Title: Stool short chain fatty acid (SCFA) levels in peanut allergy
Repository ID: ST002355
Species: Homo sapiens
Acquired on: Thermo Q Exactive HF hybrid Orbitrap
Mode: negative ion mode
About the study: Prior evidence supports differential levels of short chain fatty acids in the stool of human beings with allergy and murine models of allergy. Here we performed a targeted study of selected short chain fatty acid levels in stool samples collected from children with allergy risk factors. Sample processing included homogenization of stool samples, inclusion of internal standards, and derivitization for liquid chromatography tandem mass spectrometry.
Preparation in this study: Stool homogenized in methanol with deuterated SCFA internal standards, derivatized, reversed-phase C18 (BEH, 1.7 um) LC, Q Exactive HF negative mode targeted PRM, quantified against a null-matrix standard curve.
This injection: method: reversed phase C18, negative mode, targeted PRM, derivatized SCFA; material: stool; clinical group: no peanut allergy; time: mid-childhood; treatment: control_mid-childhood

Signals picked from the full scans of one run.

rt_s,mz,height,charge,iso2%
275,223.0470,3.2e4,-,-
275,306.0846,3.1e4,-,-
275,163.0085,2.9e4,-,-
275,261.0994,2.3e4,-,-
275,215.0418,2.1e4,-,-
275,203.0337,2.1e4,-,-
275,172.0356,2.0e4,-,-
275,202.0831,1.7e4,-,-
275,152.0014,1.6e4,-,-
275,340.1165,1.6e4,-,-
275,173.0228,2.3e4,-,-
275,307.0797,2.3e4,-,-
275,216.8299,1.9e4,-,-
275,161.0555,2.2e4,-,-
275,154.9896,2.0e4,-,-
275,167.0066,1.8e4,-,-
275,295.0797,1.7e4,-,-
275,169.0359,1.6e4,-,-
276,174.0513,2.4e4,-,-
276,289.9368,1.6e4,-,-
276,158.0561,4.2e4,-,-
276,192.9319,1.9e4,-,-
276,219.0631,1.4e4,-,-
276,206.0758,1.9e4,-,-
276,310.0794,1.8e4,-,-
277,192.0601,1.7e4,-,-
277,244.0941,1.6e4,-,-
277,226.9273,2.1e4,-,-
277,163.0697,1.9e4,-,-
277,265.0690,1.4e4,-,-
278,215.0419,2.1e4,-,-
278,170.9435,2.0e4,-,-
278,199.9808,1.6e4,-,-
278,202.0466,1.6e4,-,-
278,190.0809,1.5e4,-,-
278,227.1049,1.5e4,-,-
278,318.0957,2.3e4,-,-
278,204.0410,2.0e4,-,-
278,260.0900,1.7e4,-,-
278,208.0359,2.3e4,-,-
278,158.0561,4.0e4,-,-
278,188.0670,2.8e4,-,-
278,186.0436,2.1e4,-,-
278,243.0887,2.0e4,-,-
278,207.9184,1.9e4,-,-
278,218.0782,1.7e4,-,-
279,237.0893,1.6e4,-,-
279,161.0553,2.6e4,-,-
279,241.0577,4.1e4,-,-
279,271.1051,2.1e4,-,-
279,295.1051,2.1e4,-,-
280,199.0468,2.8e4,-,-
280,304.1165,2.6e4,-,-
280,188.0670,2.6e4,-,-
280,231.0523,2.2e4,-,-
280,277.0943,2.1e4,-,-
280,171.0516,1.6e4,-,-
280,256.0688,2.9e4,-,-
280,283.1051,2.2e4,-,-
280,340.1166,2.0e4,-,-
280,154.9273,1.9e4,-,-
280,261.0995,1.8e4,-,-
280,205.0840,1.7e4,-,-
280,204.0520,4.6e4,-,-
280,294.1210,2.5e4,-,-
280,281.1005,2.2e4,-,-
280,182.9211,2.0e4,-,-
280,182.0929,1.9e4,-,-
280,164.0345,1.7e4,-,-
280,333.0955,2.4e4,-,-
280,258.0634,2.1e4,-,-
280,249.1105,2.0e4,-,-
281,196.0358,4.3e4,-,-
281,294.0846,4.2e4,-,-
281,253.0579,3.7e4,-,-
281,229.0577,3.5e4,-,-
281,216.0624,3.2e4,-,-
281,215.0337,3.1e4,-,-
281,161.0557,2.9e4,-,-
281,199.0733,2.7e4,-,-
281,183.0769,2.5e4,-,-
281,265.0582,2.4e4,-,-
281,219.0997,2.2e4,-,-
281,292.0691,2.1e4,-,-
281,217.0495,1.9e4,-,-
281,205.0363,1.9e4,-,-
281,321.0954,2.9e4,-,-
281,214.0388,2.0e4,-,-
281,172.0356,1.9e4,-,-
281,237.0893,2.0e4,-,-
282,226.0579,2.4e4,-,-
282,294.9535,1.8e4,-,-
282,291.0849,4.0e4,-,-
282,187.0386,2.3e4,-,-
282,330.1322,2.0e4,-,-
283,188.9122,4.2e4,-,-
283,235.0473,2.1e4,-,-
283,304.9142,2.0e4,-,-
283,306.1210,1.9e4,-,-
283,171.0767,1.9e4,-,-
283,288.1217,1.9e4,-,-
283,270.0846,2.9e4,-,-
283,347.1111,2.6e4,-,-
283,285.0842,2.0e4,-,-
283,208.9338,1.9e4,-,-
283,185.0674,3.1e4,-,-
283,264.8724,1.6e4,-,-
283,205.0840,1.6e4,-,-
284,158.0562,4.7e4,-,-
284,163.0253,3.9e4,-,-
284,312.1217,3.1e4,-,-
284,188.0671,2.9e4,-,-
284,171.0305,2.7e4,-,-
284,284.1002,2.6e4,-,-
284,257.9581,2.6e4,-,-
284,254.0785,2.5e4,-,-
284,275.1264,2.4e4,-,-
284,259.0839,2.3e4,-,-
284,204.0410,2.3e4,-,-
284,341.1117,2.2e4,-,-
284,334.1272,2.1e4,-,-
284,163.0697,2.1e4,-,-
284,231.0630,2.1e4,-,-
284,267.0849,2.0e4,-,-
284,322.1158,2.0e4,-,-
284,208.0360,2.0e4,-,-
284,152.0014,1.9e4,-,-
284,171.0016,2.0e4,-,-
284,199.0730,2.7e4,-,-
284,236.0675,2.2e4,-,-
284,190.0197,2.2e4,-,-
284,195.0017,2.0e4,-,-
285,314.1009,3.4e4,-,-
285,320.1113,2.1e4,-,-
285,216.8300,2.0e4,-,-
285,246.0631,4.8e4,-,-
285,200.9648,4.5e4,-,-
285,201.0413,4.3e4,-,-
285,254.0896,4.2e4,-,-
285,296.1001,4.1e4,-,-
285,269.0893,4.1e4,-,-
285,261.0741,4.0e4,-,-
285,162.0413,3.9e4,-,-
285,331.1162,3.4e4,-,-
285,226.0467,3.4e4,-,-
285,303.0849,3.2e4,-,-
285,257.0893,3.1e4,-,-
285,240.0625,3.0e4,-,-
285,249.0740,2.8e4,-,-
285,283.1050,2.7e4,-,-
285,214.0387,2.6e4,-,-
285,265.1056,2.6e4,-,-
285,333.0955,2.5e4,-,-
285,306.0957,2.5e4,-,-
285,218.0568,2.4e4,-,-
285,199.9808,2.4e4,-,-
285,271.1050,2.1e4,-,-
285,324.0950,1.9e4,-,-
285,203.0761,1.8e4,-,-
286,158.0561,4.8e4,-,-
286,267.0736,4.8e4,-,-
286,229.0497,4.3e4,-,-
286,240.0737,4.2e4,-,-
286,319.1161,3.9e4,-,-
286,243.0735,3.9e4,-,-
286,153.0489,3.3e4,-,-
286,222.0518,3.3e4,-,-
286,230.0781,3.3e4,-,-
286,238.0579,3.2e4,-,-
286,307.1162,3.2e4,-,-
286,167.0647,3.1e4,-,-
286,175.0272,2.9e4,-,-
286,320.1001,2.7e4,-,-
286,290.1009,2.6e4,-,-
286,190.0808,2.3e4,-,-
286,174.0510,2.3e4,-,-
286,195.0598,2.2e4,-,-
286,310.1060,2.2e4,-,-
286,239.0685,2.2e4,-,-
286,245.1155,2.0e4,-,-
286,218.9456,1.9e4,-,-
286,201.0626,1.9e4,-,-
286,190.0384,4.4e4,-,-
286,308.1001,3.9e4,-,-
286,151.0252,3.7e4,-,-
286,199.0731,3.0e4,-,-
286,180.0601,2.9e4,-,-
286,194.0759,2.5e4,-,-
286,156.0486,2.4e4,-,-
286,218.0781,1.9e4,-,-
286,174.8864,1.7e4,-,-
286,276.0739,4.7e4,-,-
286,335.1112,3.2e4,-,-
286,310.1159,3.1e4,-,-
286,150.0299,3.0e4,-,-
286,309.0954,2.9e4,-,-
286,267.1100,2.6e4,-,-
286,238.0733,2.5e4,-,-
286,288.0742,2.4e4,-,-
286,170.0119,2.3e4,-,-
286,204.0410,2.3e4,-,-
286,295.1052,1.9e4,-,-
286,215.0418,1.9e4,-,-
286,208.9340,2.4e4,-,-
286,197.9225,2.2e4,-,-
287,196.8939,2.0e4,-,-
287,304.1164,2.9e4,-,-
287,318.0957,2.6e4,-,-
287,246.9420,2.6e4,-,-
287,199.0387,2.6e4,-,-
287,256.0688,2.5e4,-,-
287,156.0769,2.4e4,-,-
287,312.0951,2.2e4,-,-
287,192.0601,2.2e4,-,-
287,209.0176,2.1e4,-,-
287,237.0893,1.9e4,-,-
287,333.1319,1.8e4,-,-
287,241.8918,1.6e4,-,-
287,158.0560,4.0e4,-,-
287,268.1053,3.5e4,-,-
287,272.0902,2.9e4,-,-
287,297.1106,2.9e4,-,-
287,160.0144,2.5e4,-,-
287,235.0472,2.4e4,-,-
287,188.0823,2.0e4,-,-
287,294.9533,1.9e4,-,-
287,272.1155,1.9e4,-,-
287,292.0691,1.8e4,-,-
287,194.0929,1.8e4,-,-
287,212.9826,1.7e4,-,-
288,340.1165,1.9e4,-,-
288,337.1268,1.8e4,-,-
288,236.9264,1.5e4,-,-
288,199.0733,2.7e4,-,-
288,206.0334,2.4e4,-,-
289,209.8333,3.6e4,-,-
289,352.8538,2.0e4,-,-
289,188.0670,3.4e4,-,-
290,279.0848,3.8e4,-,-
290,206.0758,1.9e4,-,-
290,209.1039,1.9e4,-,-
290,262.9118,1.8e4,-,-
290,158.0561,4.2e4,-,-
290,188.0670,2.9e4,-,-
290,206.9722,2.3e4,-,-
290,173.0228,2.1e4,-,-
290,202.0830,2.0e4,-,-
290,265.0581,2.0e4,-,-
290,330.0959,1.9e4,-,-
290,290.8539,1.7e4,-,-
290,199.0733,3.0e4,-,-
290,235.0473,2.3e4,-,-
290,171.0516,1.9e4,-,-
290,188.0823,1.8e4,-,-
290,241.8919,1.6e4,-,-
290,192.0601,1.6e4,-,-
290,365.8838,1.7e4,-,-
291,199.9808,2.1e4,-,-
291,203.0336,1.9e4,-,-
291,217.9615,2.8e4,-,-
291,293.1006,4.2e4,-,-
291,161.0557,2.9e4,-,-
291,182.9211,2.0e4,-,-
291,154.9273,2.0e4,-,-
292,268.0689,3.2e4,-,-
292,250.0580,3.0e4,-,-
292,188.0668,2.5e4,-,-
292,304.9142,2.1e4,-,-
292,220.0724,4.0e4,-,-
292,210.0628,3.2e4,-,-
292,280.0688,3.2e4,-,-
292,218.0336,2.7e4,-,-
292,254.0784,2.3e4,-,-
292,288.0742,2.1e4,-,-
292,257.9581,1.8e4,-,-
292,445.0071,2.8e4,-,-
292,215.8681,2.7e4,-,-
292,235.9443,2.6e4,-,-
292,352.8537,2.4e4,-,-
293,193.0361,3.3e4,-,-
293,344.1114,3.3e4,-,-
293,323.1110,3.3e4,-,-
293,199.0733,3.3e4,-,-
293,174.0512,2.9e4,-,-
293,313.1057,2.9e4,-,-
293,286.0948,2.9e4,-,-
293,251.0898,2.8e4,-,-
293,194.0929,2.8e4,-,-
293,181.0360,2.8e4,-,-
293,221.0789,2.8e4,-,-
293,281.1005,2.6e4,-,-
293,204.0410,2.6e4,-,-
293,206.0758,2.6e4,-,-
293,206.1043,2.6e4,-,-
293,340.1164,2.6e4,-,-
293,188.0823,2.6e4,-,-
293,231.0524,2.5e4,-,-
293,320.1000,2.5e4,-,-
293,238.0733,2.5e4,-,-
293,203.0760,2.5e4,-,-
293,294.1210,2.5e4,-,-
293,261.0994,2.5e4,-,-
293,279.0735,2.4e4,-,-
293,249.1104,2.3e4,-,-
293,324.1216,2.3e4,-,-
293,205.0839,2.2e4,-,-
293,315.0850,2.1e4,-,-
293,218.0568,2.1e4,-,-
293,182.0927,2.1e4,-,-
293,295.1052,2.0e4,-,-
293,306.0957,2.0e4,-,-
293,313.1169,1.8e4,-,-
293,196.0834,1.8e4,-,-
293,241.0942,4.5e4,-,-
293,174.0301,4.4e4,-,-
293,282.0845,4.1e4,-,-
293,293.0893,4.1e4,-,-
293,317.1004,4.0e4,-,-
293,272.0792,3.9e4,-,-
293,303.1212,3.6e4,-,-
293,222.0881,3.5e4,-,-
293,180.0519,3.5e4,-,-
293,299.0899,3.3e4,-,-
293,245.0680,3.3e4,-,-
293,281.0892,3.3e4,-,-
293,175.0254,3.0e4,-,-
293,183.0768,2.2e4,-,-
293,425.1321,2.2e4,-,-
293,199.9807,2.2e4,-,-
293,244.0946,2.1e4,-,-
293,171.0192,1.9e4,-,-
293,204.0355,1.6e4,-,-
294,156.0486,1.8e4,-,-
294,188.0669,2.2e4,-,-
294,336.8591,1.8e4,-,-
295,257.8191,2.6e4,-,-
295,150.9459,1.6e4,-,-
295,289.9368,2.0e4,-,-
295,161.0554,2.4e4,-,-
295,186.0435,2.0e4,-,-
295,290.8539,1.6e4,-,-
295,195.0018,1.5e4,-,-
296,263.0898,4.7e4,-,-
296,154.9273,2.0e4,-,-
296,334.1271,1.6e4,-,-
296,205.0362,1.5e4,-,-
296,232.9443,1.7e4,-,-
296,288.1216,1.6e4,-,-
296,204.0410,1.6e4,-,-
296,246.8863,2.0e4,-,-
296,156.9397,1.9e4,-,-
296,275.1264,1.9e4,-,-
296,160.8918,1.8e4,-,-
296,227.0419,1.5e4,-,-
296,202.0830,2.3e4,-,-
296,349.1268,1.9e4,-,-
296,307.0797,1.6e4,-,-
296,185.9488,1.6e4,-,-
297,198.9967,2.7e4,-,-
297,256.0688,2.0e4,-,-
297,235.0473,1.9e4,-,-
297,262.9118,1.7e4,-,-
297,158.0559,3.6e4,-,-
297,265.0581,2.3e4,-,-
297,260.0900,2.1e4,-,-
297,173.0227,2.1e4,-,-
297,228.0522,2.5e4,-,-
297,203.0761,2.2e4,-,-
297,272.1155,2.0e4,-,-
297,174.0510,2.0e4,-,-
298,223.0736,1.8e4,-,-
298,312.0952,2.2e4,-,-
298,205.0839,2.1e4,-,-
298,215.0418,1.8e4,-,-
299,172.0720,2.8e4,-,-
299,206.0334,2.4e4,-,-
299,192.0601,2.4e4,-,-
299,302.0898,2.0e4,-,-
299,313.1168,2.0e4,-,-
299,355.1275,2.0e4,-,-
299,172.0356,1.8e4,-,-
299,324.0950,1.8e4,-,-
299,292.1053,4.6e4,-,-
299,332.1115,3.0e4,-,-
299,195.0598,2.4e4,-,-
299,208.9339,2.2e4,-,-
299,358.1272,2.2e4,-,-
299,258.0634,2.2e4,-,-
299,231.0523,2.2e4,-,-
299,214.0388,2.1e4,-,-
299,188.0823,2.1e4,-,-
299,325.1166,2.0e4,-,-
299,304.1053,3.2e4,-,-
299,346.1270,2.6e4,-,-
299,160.0144,2.4e4,-,-
299,322.1158,1.9e4,-,-
299,288.0742,1.8e4,-,-
299,171.9571,2.5e4,-,-
299,203.0336,2.3e4,-,-
300,290.1009,2.8e4,-,-
